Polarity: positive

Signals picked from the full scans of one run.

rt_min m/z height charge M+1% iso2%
17.96 146.980 4.1e1 - - -
17.96 246.413 3.3e1 - - -
17.96 724.648 2.1e1 - - -
17.97 249.394 3.7e1 - - -
17.97 109.022 3.2e1 - - -
17.97 582.721 2.5e1 - - -
17.97 313.891 2.2e1 - - -
17.97 516.778 1.3e1 - - -
17.98 133.975 3.8e1 - - -
17.98 351.859 3.6e1 - - -
17.98 126.974 2.2e1 - - -
17.99 412.791 1.7e1 - - -
17.99 360.343 3.5e1 - - -
17.99 143.959 2.8e1 - - -
17.99 415.771 1.0e1 - - -
18.00 547.737 2.2e1 - - -
18.01 156.975 5.0e1 - - -
18.02 173.952 4.7e1 - - -
18.02 572.731 2.5e1 - - -
18.03 165.945 1.2e1 - - -
18.04 146.989 3.0e1 - - -
18.04 184.012 1.2e1 - - -
18.04 494.803 2.0e1 - - -
18.05 114.973 5.2e1 - - -
18.05 412.798 2.3e1 - - -
18.06 336.865 5.1e1 - - -
18.06 173.957 4.1e1 - - -
18.06 183.980 3.4e1 - - -
18.06 608.716 1.7e1 - - -
18.07 236.944 5.7e1 - - -
18.07 351.869 2.9e1 - - -
18.08 139.970 7.1e1 - - -
18.09 258.889 8.7e1 - - -
18.09 109.022 3.2e1 - - -
18.10 287.883 5.5e1 - - -
18.10 143.964 4.7e1 - - -
18.10 288.891 1.2e1 - - -
18.10 111.024 1.0e2 - - -
18.11 381.846 1.2e1 - - -
18.11 461.766 8.1e0 - - -
